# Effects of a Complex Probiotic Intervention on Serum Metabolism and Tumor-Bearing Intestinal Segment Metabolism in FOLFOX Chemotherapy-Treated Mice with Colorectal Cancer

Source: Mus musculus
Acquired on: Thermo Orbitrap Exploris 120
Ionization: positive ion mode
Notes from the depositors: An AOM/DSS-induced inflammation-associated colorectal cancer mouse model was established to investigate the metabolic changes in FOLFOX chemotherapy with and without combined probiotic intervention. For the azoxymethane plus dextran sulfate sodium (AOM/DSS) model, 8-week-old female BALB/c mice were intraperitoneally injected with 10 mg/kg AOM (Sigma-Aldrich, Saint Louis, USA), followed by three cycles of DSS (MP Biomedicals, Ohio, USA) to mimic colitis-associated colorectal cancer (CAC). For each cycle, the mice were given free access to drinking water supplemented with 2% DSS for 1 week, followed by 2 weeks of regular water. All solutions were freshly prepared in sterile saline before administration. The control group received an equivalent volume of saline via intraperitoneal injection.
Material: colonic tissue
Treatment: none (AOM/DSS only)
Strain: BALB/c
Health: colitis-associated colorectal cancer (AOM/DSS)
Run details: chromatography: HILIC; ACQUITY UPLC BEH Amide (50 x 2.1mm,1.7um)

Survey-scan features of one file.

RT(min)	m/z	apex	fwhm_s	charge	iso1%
0.33	146.060	1.1e6	4	-	-
0.33	193.144	8.5e5	4	-	-
0.33	126.102	8.0e5	9	-	-
0.33	148.039	6.8e5	5	-	-
0.33	104.053	5.2e5	5	-	-
0.33	99.055	4.8e5	5	-	-
0.34	136.062	7.3e5	5	-	-
0.34	338.205	3.2e5	4	-	-
0.35	244.058	1.8e6	3	-	-
0.35	212.032	1.6e6	3	-	-
0.35	174.055	8.9e5	7	-	-
0.35	140.118	8.1e5	7	-	-
0.35	220.108	6.8e5	5	-	-
0.35	260.032	6.2e5	3	-	-
0.35	88.050	5.3e5	4	-	-
0.35	228.006	4.6e5	3	-	-
0.35	193.097	4.1e5	3	-	-
0.35	284.294	2.6e5	3	-	-
0.35	85.076	2.1e5	3	-	-
0.36	281.196	2.7e6	5	-	-
0.36	204.065	2.5e6	5	1	11
0.36	114.066	2.2e6	10	-	-
0.36	403.224	2.0e6	5	1	26
0.36	72.081	1.1e6	6	-	-
0.36	298.222	9.7e5	5	-	-
0.36	252.157	6.4e5	3	-	-
0.36	118.086	5.4e5	5	-	-
0.36	805.548	4.3e5	7	1	43
0.36	781.548	4.1e5	7	1	50
0.36	303.020	3.8e5	3	-	-
0.36	349.293	3.5e5	3	-	-
0.36	137.071	2.8e5	4	-	-
0.36	409.199	2.5e5	4	-	-
0.36	461.157	2.0e5	3	-	-
0.36	103.075	1.9e5	3	-	-
0.37	245.136	2.7e6	5	1	10
0.37	326.305	2.5e6	7	-	-
0.37	383.219	1.9e6	7	1	31
0.37	437.205	1.7e6	4	1	27
0.37	324.289	1.6e6	7	1	24
0.37	399.193	1.4e6	6	1	22
0.37	453.180	1.0e6	5	-	-
0.37	385.235	1.0e6	6	-	-
0.37	179.128	7.9e5	4	-	-
0.37	261.110	6.4e5	4	-	-
0.37	290.150	6.2e5	4	-	-
0.37	401.209	6.1e5	6	-	-
0.37	201.110	5.8e5	3	-	-
0.37	240.180	3.6e5	4	-	-
0.37	539.288	3.3e5	9	-	-
0.37	177.102	3.2e5	4	-	-
0.37	196.154	2.7e5	3	-	-
0.37	317.088	2.6e5	5	-	-
0.37	100.112	1.9e5	15	-	-
0.38	212.164	1.9e6	5	-	-
0.38	158.060	1.6e6	3	-	-
0.38	189.148	1.3e6	3	-	-
0.38	205.061	1.3e6	3	-	-
0.38	288.191	1.2e6	6	-	-
0.38	428.285	9.0e5	5	-	-
0.38	265.064	9.0e5	3	-	-
0.38	171.138	8.7e5	3	-	-
0.38	214.047	6.9e5	4	-	-
0.38	187.144	6.8e5	4	-	-
0.38	261.069	6.1e5	5	-	-
0.38	114.091	6.0e5	3	-	-
0.38	270.191	4.8e5	4	-	-
0.38	275.233	3.0e5	3	-	-
0.38	199.087	2.3e5	5	-	-
0.39	483.189	2.8e6	5	1	26
0.39	267.180	2.6e6	3	-	-
0.39	325.248	1.6e6	3	-	-
0.39	367.284	1.5e6	3	-	-
0.39	276.134	1.4e6	4	1	31
0.39	284.207	1.1e6	3	-	-
0.39	304.235	1.0e6	3	-	-
0.39	472.311	1.0e6	3	-	-
0.39	516.337	8.6e5	3	-	-
0.39	125.071	8.0e5	4	-	-
0.39	277.180	7.2e5	2	-	-
0.39	192.065	7.0e5	3	-	-
0.39	289.162	6.8e5	3	-	-
0.39	325.237	6.6e5	3	-	-
0.39	215.139	6.5e5	3	-	-
0.39	364.190	5.6e5	4	-	-
0.39	171.113	5.4e5	3	-	-
0.39	143.118	5.4e5	4	-	-
0.39	129.102	4.9e5	6	-	-
0.39	311.233	4.6e5	3	-	-
0.39	295.226	3.6e5	9	-	-
0.39	187.050	3.6e5	3	-	-
0.39	305.136	2.7e5	3	-	-
0.39	277.216	2.4e5	5	-	-
0.39	201.123	2.2e5	5	-	-
0.39	293.211	1.9e5	5	-	-
0.39	172.087	1.6e5	10	-	-
0.40	385.212	2.7e6	3	1	23
0.40	460.282	2.4e6	2	-	-
0.40	382.295	2.4e6	4	-	-
0.40	577.519	2.4e6	2	1	45
